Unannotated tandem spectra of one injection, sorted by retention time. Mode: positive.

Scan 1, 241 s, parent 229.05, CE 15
50.64   100
56.67   23
58.87   26
62.48   47
68.21   26
78.63   43
84.21   22
84.83   28
98.98   21
101.00   30
110.68   26
112.80   26
113.04   19
115.47   26
116.72   72
132.19   49
140.56   34
157.21   23
189.29   58
201.04   24
229.05   23

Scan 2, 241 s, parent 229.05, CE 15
162.42   54
163.61   100
188.38   44
189.05   98
219.23   39
219.72   56

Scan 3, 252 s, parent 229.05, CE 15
64.09   33
72.22   60
73.24   43
90.33   40
93.91   57
96.21   33
110.54   72
126.71   66
131.18   33
132.39   31
138.59   31
139.43   86
141.63   60
145.74   31
146.90   100
152.45   34
160.87   41
177.08   53
189.61   48
209.78   48
216.27   36
222.15   57

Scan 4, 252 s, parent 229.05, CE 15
65.56   70
65.58   25
68.79   52
84.01   32
85.36   29
121.60   28
174.51   25
179.60   100
223.11   25
229.05   23

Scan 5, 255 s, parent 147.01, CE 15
71.89   38
81.86   25
82.80   50
85.78   100
93.65   82
96.10   30
96.77   57
114.50   63
117.86   50
122.04   23
144.58   98

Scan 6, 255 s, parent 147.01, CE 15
65.67   89
85.51   53
111.63   78
117.98   100

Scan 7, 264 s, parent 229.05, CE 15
60.94   65
63.27   37
67.63   41
98.09   63
108.54   39
140.91   43
153.96   84
157.41   35
161.19   39
169.25   100
171.69   55
181.63   27
184.10   33
188.79   84
218.65   74

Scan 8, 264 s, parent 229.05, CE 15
57.92   100
71.04   50
162.93   68
166.95   50
177.21   75
181.90   96
197.89   54
201.50   96

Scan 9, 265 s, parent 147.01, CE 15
50.76   22
61.49   52
65.73   19
66.48   33
73.69   28
77.07   21
90.05   68
93.40   18
100.19   24
101.12   29
114.04   26
115.63   19
117.09   32
128.08   24
130.44   25
131.48   28
136.36   26
136.87   34
138.37   16
146.77   20
146.88   100

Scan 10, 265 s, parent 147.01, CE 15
137.77   100

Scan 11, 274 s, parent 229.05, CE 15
55.50   30
59.04   41
63.44   48
66.01   75
90.93   43
93.03   29
97.89   49
99.70   38
126.83   44
128.27   48
147.75   33
149.01   44
150.10   30
151.12   40
161.00   56
176.61   100
191.05   36
191.62   78
192.48   33
211.84   60
222.23   35
229.27   68

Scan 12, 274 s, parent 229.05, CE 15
51.10   100
68.53   22
122.76   22
169.50   42

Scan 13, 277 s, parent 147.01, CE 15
94.14   57
127.28   20
127.83   100

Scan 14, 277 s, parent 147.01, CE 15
105.20   56
141.97   100

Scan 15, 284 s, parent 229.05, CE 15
51.83   20
61.12   30
64.64   30
73.57   17
89.49   17
98.98   42
99.13   25
100.20   21
104.80   40
106.78   17
109.83   26
118.64   47
132.46   20
133.57   26
134.89   29
144.00   27
144.09   21
151.21   36
153.02   24
192.93   30
210.17   100
213.01   26

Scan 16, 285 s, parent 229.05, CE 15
58.06   35
63.47   43
68.94   36
70.64   100
74.10   76
89.89   43
95.08   38
174.72   33
187.80   45
194.58   62
229.14   36

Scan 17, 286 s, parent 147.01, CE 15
51.85   52
58.87   32
61.35   59
63.15   95
66.07   39
71.34   59
85.54   100
93.60   52
95.90   41
98.88   34
100.15   36
113.49   64
113.56   36
127.96   39
140.21   54
144.36   47

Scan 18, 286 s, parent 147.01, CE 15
62.39   100
64.49   20
109.06   51

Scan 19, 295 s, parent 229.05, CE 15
54.94   43
62.61   30
63.99   47
67.05   47
73.91   100
81.10   48
87.12   35
92.75   27
104.96   55
122.81   41
129.78   41
132.32   33
134.32   52
141.22   29
144.57   35
156.64   33
158.47   37
166.12   34
174.50   51
181.55   71
197.05   49
204.34   37

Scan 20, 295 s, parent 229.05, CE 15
59.23   79
99.04   79
112.08   100
180.64   48
181.99   48
187.88   52
190.73   48
194.48   66
209.41   66

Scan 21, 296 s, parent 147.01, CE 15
51.34   18
52.20   35
58.10   43
60.74   30
63.76   51
66.49   26
66.61   36
69.00   23
70.10   40
83.12   22
83.85   20
86.21   27
89.07   30
92.83   29
99.00   20
103.21   23
114.83   34
120.02   27
127.13   34
136.11   35
138.43   45
142.21   100

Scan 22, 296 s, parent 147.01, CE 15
59.71   100

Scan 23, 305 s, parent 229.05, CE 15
52.49   36
54.92   40
60.40   42
75.47   32
77.53   26
79.78   44
97.03   38
110.29   27
117.35   24
118.76   39
120.45   53
124.47   22
126.06   36
139.65   21
144.03   31
147.31   29
176.21   32
176.37   25
177.94   40
182.70   31
185.81   39
197.51   100

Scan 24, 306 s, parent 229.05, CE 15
168.10   100
185.01   92

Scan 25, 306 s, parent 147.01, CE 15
57.13   21
63.98   39
76.08   19
77.71   21
78.43   37
84.64   25
86.39   18
90.17   22
91.55   45
96.34   30
98.30   100
100.11   15
110.63   31
116.51   22
117.83   14
120.64   23
121.97   59
122.05   16
123.79   38
143.38   29
144.99   15

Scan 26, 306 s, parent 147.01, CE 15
103.87   69
109.12   100
114.10   64

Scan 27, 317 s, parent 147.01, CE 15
52.40   18
54.09   17
55.94   17
57.29   23
63.93   24
68.42   27
77.26   27
77.97   33
78.70   24
87.33   56
95.04   24
99.21   20
104.97   21
111.66   30
115.45   25
118.29   33
121.42   47
122.60   26
122.74   18
128.83   100
132.57   31
138.11   30

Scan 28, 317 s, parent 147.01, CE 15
59.26   32
87.14   100
99.58   67
134.19   31
135.92   20

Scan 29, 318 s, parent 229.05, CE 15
59.86   46
68.75   59
74.46   74
83.66   67
86.72   96
90.52   76
104.54   46
105.34   38
108.00   46
119.68   47
141.70   40
142.95   37
150.10   85
153.76   41
155.02   41
165.10   63
165.11   62
176.38   100
184.11   47
190.08   39
194.45   70
225.09   61

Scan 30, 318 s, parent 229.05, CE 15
109.49   100
110.98   65
175.17   34
182.71   21
195.71   22

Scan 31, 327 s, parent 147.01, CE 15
51.21   13
56.81   19
57.00   19
61.41   23
67.31   100
70.18   12
74.25   15
77.52   34
77.63   13
79.34   13
81.60   30
82.79   14
95.67   19
95.76   15
97.53   32
122.80   17
136.57   29

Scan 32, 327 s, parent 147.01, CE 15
69.71   62
127.36   100

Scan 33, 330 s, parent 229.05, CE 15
50.04   44
55.71   100
64.42   43
64.58   94
157.31   97
190.59   56

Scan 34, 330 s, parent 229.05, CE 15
52.94   50
82.10   100
132.81   36

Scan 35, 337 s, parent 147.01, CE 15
50.34   91
59.08   54
64.03   77
70.67   66
80.90   74
88.48   63
93.50   83
104.90   40
107.04   46
109.29   66
118.87   100
125.96   43
128.58   46
128.64   74
133.05   49
141.22   60

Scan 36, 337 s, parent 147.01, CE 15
106.14   24
120.04   33
120.47   100
126.26   39
136.59   37

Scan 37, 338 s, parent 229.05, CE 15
52.97   26
56.65   41
58.92   25
65.78   26
65.84   56
69.48   46
82.44   25
96.65   44
102.29   35
103.64   27
116.03   33
125.62   29
139.13   38
144.25   100
158.36   42
162.88   25
177.30   26
179.63   31
194.81   68
197.67   31
201.73   33
215.67   80

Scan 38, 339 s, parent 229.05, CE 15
58.18   67
89.47   73
112.92   73
123.00   80
126.94   100
127.06   53
181.18   53
214.05   73

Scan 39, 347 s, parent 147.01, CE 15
55.84   29
59.10   34
61.34   48
65.38   30
74.03   31
75.62   49
100.99   33
102.69   29
103.92   29
124.72   52
130.17   38
133.14   29
134.27   29
136.72   100
136.96   54

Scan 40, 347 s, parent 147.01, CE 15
71.82   100
96.71   67
123.50   33
127.29   37
131.87   41
135.17   90

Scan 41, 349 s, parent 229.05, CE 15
50.28   51
57.26   25
61.01   32
65.03   39
69.06   49
80.81   47
90.54   36
91.43   33
99.03   50
108.20   64
129.71   25
132.88   27
137.57   93
146.19   51
152.80   49
155.30   69
168.65   28
170.36   33
190.45   100
194.85   31
212.25   42
212.91   40

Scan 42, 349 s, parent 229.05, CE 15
105.02   43
135.84   100
140.26   24
141.49   21
183.93   22
191.12   54
200.12   37
219.62   55
219.88   46

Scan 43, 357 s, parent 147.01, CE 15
53.46   93
57.33   37
64.43   21
66.65   65
76.26   41
78.15   26
78.88   25
78.92   100
80.29   22
82.27   38
90.52   43
94.14   25
97.18   40
109.25   66
119.69   79
124.69   32
126.15   50
129.72   48
135.08   34
135.26   22
137.90   37

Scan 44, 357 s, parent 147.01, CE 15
93.23   75
126.80   100

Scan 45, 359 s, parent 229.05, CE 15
57.63   41
58.36   85
75.11   68
79.72   88
93.70   30
93.76   100
96.98   82
101.55   50
105.39   58
134.38   32
148.64   32
153.21   56
163.77   61
169.32   39
173.64   58
173.93   36
180.82   47
193.20   33
213.66   56
218.95   35
221.27   33
225.23   54

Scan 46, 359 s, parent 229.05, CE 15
82.26   49
102.90   61
112.08   100
153.34   59
189.32   31
192.98   29
211.96   94
223.02   47

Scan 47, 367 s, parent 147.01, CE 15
56.65   35
62.88   58
66.97   42
68.24   100
73.36   32
76.55   34
92.51   78
96.79   37
97.29   38
103.04   39
103.04   42
103.85   42
105.72   69
106.15   40
106.16   44
112.22   32
118.06   58
119.14   82
126.04   32
133.92   52
137.29   65
147.11   45

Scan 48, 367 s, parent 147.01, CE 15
66.87   82
109.06   100
110.63   74

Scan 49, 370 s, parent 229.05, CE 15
56.92   50
60.91   45
65.42   66
66.32   48
81.40   31
93.95   45
99.26   100
103.65   27
115.48   31
134.42   26
134.98   35
151.39   31
151.51   31
157.14   47
163.09   77
166.61   52
173.70   42
177.91   44
185.14   42
194.12   40
198.13   29
217.10   48

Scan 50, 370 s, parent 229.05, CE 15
108.08   58
112.92   68
193.73   100
210.99   34
217.81   39
223.44   41

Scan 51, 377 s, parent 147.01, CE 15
53.80   32
54.88   16
61.74   15
69.46   29
73.73   20
74.59   86
76.98   38
85.72   15
93.78   17
94.29   16
103.37   29
103.57   17
104.95   17
105.65   17
109.05   22
109.12   13
125.83   16
130.59   100
133.43   22
135.77   35
141.01   15
142.62   16

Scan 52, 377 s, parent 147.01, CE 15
81.88   55
137.05   100

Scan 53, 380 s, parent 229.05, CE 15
56.23   40
61.40   79
64.89   33
79.51   51
82.39   51
94.82   41
97.78   63
99.36   44
106.63   38
118.45   39
127.04   42
142.50   39
143.97   42
149.48   40
153.91   57
155.88   43
166.50   100
169.68   46
171.31   38
180.10   94
184.86   49
197.23   51

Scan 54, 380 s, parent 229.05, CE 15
67.21   22
67.64   33
78.69   22
112.07   25
117.12   31
127.25   22
171.73   72
174.13   22
181.43   24
186.28   100
192.98   54
202.98   34
221.62   28

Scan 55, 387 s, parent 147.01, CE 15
51.47   41
51.83   41
54.99   58
55.42   58
57.04   30
58.34   34
63.48   100
63.93   41
66.71   89
70.53   32
79.49   62
82.72   47
86.37   30
89.24   39
92.28   30
94.10   66
100.23   74
122.80   81
133.98   43
134.35   37
142.44   55
145.08   62

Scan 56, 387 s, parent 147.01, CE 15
70.31   100
74.71   22
85.08   17
97.12   56

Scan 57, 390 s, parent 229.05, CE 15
57.24   27
72.21   46
76.51   32
82.84   81
95.78   33
97.92   31
102.56   27
102.76   56
107.07   40
126.43   27
138.83   28
143.83   31
153.05   29
157.74   34
160.54   35
161.49   42
175.31   29
186.44   30
187.33   30
188.43   30
188.70   30
195.87   100

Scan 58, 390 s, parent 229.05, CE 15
53.27   100
69.43   30
72.15   39
106.93   34
109.06   42
180.64   66
182.17   80
184.92   30
194.67   82
195.61   30
229.04   92

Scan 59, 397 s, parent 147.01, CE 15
57.25   29
73.07   28
75.38   29
96.02   87
97.33   22
98.01   19
101.66   29
105.20   23
115.48   100
124.97   47
126.02   65
127.56   19
127.79   26
127.83   37
130.38   32
138.61   45

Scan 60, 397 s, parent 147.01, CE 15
57.17   41
64.92   38
81.55   73
93.26   46
107.46   100
111.47   60
115.41   31
143.79   33

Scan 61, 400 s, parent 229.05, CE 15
62.57   97
77.32   27
81.27   42
84.87   33
89.58   33
98.98   24
100.43   27
110.57   26
114.83   40
121.00   100
129.07   50
137.57   72
138.94   38
149.49   49
156.88   35
175.24   51
176.67   28
183.60   79
195.20   27
206.43   46
207.61   44
218.16   35

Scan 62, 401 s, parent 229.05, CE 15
65.98   100
110.91   88

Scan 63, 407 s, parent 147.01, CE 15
50.60   40
58.33   51
59.68   62
61.01   44
62.77   43
81.45   40
83.05   60
86.47   100
88.61   38
93.86   47
97.87   77
103.47   43
108.62   94
112.87   79
113.95   92
122.11   66
122.38   55
124.85   43
129.01   57
138.01   57
139.83   40
146.85   62

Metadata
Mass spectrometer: Waters SYNAPT G2-S
